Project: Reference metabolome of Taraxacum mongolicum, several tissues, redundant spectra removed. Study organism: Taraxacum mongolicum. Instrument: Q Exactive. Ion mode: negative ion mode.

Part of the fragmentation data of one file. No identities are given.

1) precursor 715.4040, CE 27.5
peak_mz	57.0333	71.0125	72.9918	75.0075	80.9156	85.0283	113.0234	633.4009	634.4030	715.4034
Relative intensity	0.061	0.076	0.055	0.347	0.049	0.372	0.211	1.000	0.182	0.343

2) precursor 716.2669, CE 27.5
peak_mz	59.0125	71.0125	89.0231	101.0232	113.0232	134.0601	152.0704	237.1030	266.0698	281.0929	293.0930	313.1184	608.2247	640.2507	652.2130	684.2402	685.2430	716.2681
Relative intensity	0.415	0.257	0.283	0.188	0.111	0.398	0.113	0.177	0.165	0.857	0.425	0.153	0.829	0.317	0.175	1.000	0.157	0.360

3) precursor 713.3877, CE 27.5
peak_mz	57.0331	59.0125	71.0125	75.0074	85.0282	99.0075	113.0233	116.0103	631.3846	632.3866	653.3539	713.3868
Relative intensity	0.057	0.072	0.082	0.356	0.360	0.044	0.267	0.046	1.000	0.154	0.040	0.296

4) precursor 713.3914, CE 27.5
peak_mz	103.9190	127.0753	165.1276	239.0737	263.0372	265.0530	283.0636	284.0667	383.1524	384.1556	415.1420
Relative intensity	0.047	0.062	0.190	0.070	0.044	0.286	0.663	0.044	1.000	0.094	0.090

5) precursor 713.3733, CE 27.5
peak_mz	59.0125	141.0159
Relative intensity	1.000	0.638

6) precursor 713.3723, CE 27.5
peak_mz	59.0125	141.0159	295.1385
Relative intensity	1.000	0.647	0.040

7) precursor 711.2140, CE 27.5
peak_mz	59.0125	71.0125	85.0282	101.0232	269.1029	311.1134
Relative intensity	1.000	0.090	0.046	0.072	0.116	0.044

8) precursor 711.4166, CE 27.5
peak_mz	59.0125	71.0125	73.0282	83.0125	85.0282	89.0231	95.0125	101.0232	113.0232	125.0233	345.3007	489.3425	507.3531	651.3954	652.3992	669.4061	670.4097	711.4172
Relative intensity	0.842	0.482	0.139	0.107	0.274	0.097	0.064	0.337	0.226	0.072	0.075	0.061	0.144	1.000	0.156	0.661	0.093	0.114

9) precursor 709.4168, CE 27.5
peak_mz	59.0125	71.0126	78.9578	101.0235	110.9843	151.1118	169.1225	213.1129	277.2171	279.2327	280.2376	449.2019	709.4144
Relative intensity	0.107	0.073	0.059	0.047	0.047	0.140	1.000	0.160	0.318	0.729	0.048	0.080	0.748

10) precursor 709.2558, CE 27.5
peak_mz	59.0125	71.0125	73.0282	83.0125	85.0282	89.0231	96.9590	101.0232	109.0284	113.0233	119.0341	153.0183	195.1383	213.1489	357.1918	375.2017	417.2127	418.2158
Relative intensity	0.459	0.256	0.158	0.051	0.052	0.090	0.082	0.205	0.051	0.092	0.044	0.083	0.126	0.057	0.071	0.177	1.000	0.091

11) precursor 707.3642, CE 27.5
peak_mz	59.0125	108.0205	109.0284	152.0105	153.0184	183.1383	195.1382	213.1488	707.3640
Relative intensity	0.302	1.000	0.568	0.697	0.298	0.044	0.056	0.136	0.918

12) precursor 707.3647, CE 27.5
peak_mz	109.0283	153.0184
Relative intensity	0.796	1.000

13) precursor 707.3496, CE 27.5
peak_mz	59.0125	71.0125	85.0283	89.0232	96.9588	101.0232	111.0804	113.0234	119.0339	171.1018	179.0555	197.1176	211.1336	291.1967	309.2071	310.2105	397.1350	415.1458
Relative intensity	0.281	0.186	0.047	0.181	0.056	0.144	0.076	0.071	0.060	0.144	0.054	0.315	0.054	0.166	1.000	0.088	0.216	0.310

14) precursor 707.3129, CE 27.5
peak_mz	59.0125	71.0125	85.0282	96.9588	101.0232	113.0233	161.0444	235.1182	277.1290
Relative intensity	1.000	0.082	0.041	0.086	0.105	0.048	0.044	0.171	0.088

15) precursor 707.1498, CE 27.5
peak_mz	96.9588
Relative intensity	1.000

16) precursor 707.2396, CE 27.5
peak_mz	59.0125	71.0125	73.0281	83.0126	85.0282	89.0231	96.9588	101.0232	113.0232	355.1756	373.1865	415.1971	416.2006
Relative intensity	0.359	0.163	0.072	0.040	0.088	0.050	0.043	0.142	0.068	0.049	0.195	1.000	0.090

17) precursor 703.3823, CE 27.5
peak_mz	78.9579	152.9949	232.1010	277.2162	367.8420	368.4182	470.3209
Relative intensity	1.000	0.684	0.607	0.723	0.685	0.774	0.689

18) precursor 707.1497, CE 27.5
peak_mz	78.9577	96.9588
Relative intensity	0.046	1.000

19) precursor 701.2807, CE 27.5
peak_mz	111.0439	171.1172	187.1121	189.1277	215.1073	217.1228	233.1178	261.1128	277.1078	278.1113
Relative intensity	0.111	0.087	0.057	0.090	0.149	0.162	0.317	0.168	1.000	0.071

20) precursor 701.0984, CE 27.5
peak_mz	96.9588
Relative intensity	1.000

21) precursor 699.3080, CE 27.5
peak_mz	59.0125	71.0125	96.9589	101.0232	263.1500
Relative intensity	1.000	0.067	0.043	0.091	0.129

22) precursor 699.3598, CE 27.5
peak_mz	59.0125	71.0126	99.0804	111.0804	129.0911	155.0705	273.1707	274.1741
Relative intensity	0.100	0.071	0.055	0.077	0.042	0.122	1.000	0.069

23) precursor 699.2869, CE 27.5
peak_mz	59.0125	71.0125	73.0281	75.0074	83.0125	87.0075	89.0232	96.9588	99.0076	101.0232	113.0234	113.9947	117.0180	156.0056	161.0449	174.0161	337.1086	595.2746
Relative intensity	0.468	0.246	0.183	0.059	0.088	0.040	0.082	0.230	0.157	0.246	0.059	0.086	0.058	0.106	0.070	1.000	0.055	0.061

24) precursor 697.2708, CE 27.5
peak_mz	133.0284	177.0184	178.0217
Relative intensity	0.086	1.000	0.044

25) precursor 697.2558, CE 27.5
peak_mz	59.0125	71.0125	73.0282	83.0125	89.0231	101.0232	113.0232	207.1382	209.1176	225.1487	227.1283	269.1391	287.1498	288.1534	329.1613	449.2023	491.2130
Relative intensity	0.739	0.079	0.076	0.040	0.056	0.079	0.048	0.045	0.070	0.090	0.393	0.138	1.000	0.069	0.041	0.108	0.153

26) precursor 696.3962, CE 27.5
peak_mz	59.0125	61.9870	75.0074	85.0282	113.0233	633.4003	634.4039
Relative intensity	0.198	1.000	0.100	0.127	0.083	0.597	0.088

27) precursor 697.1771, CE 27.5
peak_mz	59.0125
Relative intensity	1.000

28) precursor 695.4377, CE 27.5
peak_mz	59.0125	183.1384	195.1383	213.1490	214.1522	277.2171	291.2332
Relative intensity	0.375	0.078	0.087	1.000	0.049	0.062	0.076

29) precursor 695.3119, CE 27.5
peak_mz	59.0125	78.9578	695.3112
Relative intensity	1.000	0.124	0.432

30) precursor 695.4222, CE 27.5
peak_mz	59.0125	71.0125	73.0282	83.0126	85.0282	89.0231	99.0076	101.0232	113.0234	125.0235	143.0341	473.3476	491.3584	635.4008	636.4043	653.4112	654.4145	695.4221
Relative intensity	0.927	0.582	0.137	0.097	0.291	0.132	0.067	0.326	0.252	0.072	0.065	0.070	0.110	1.000	0.141	0.705	0.105	0.083
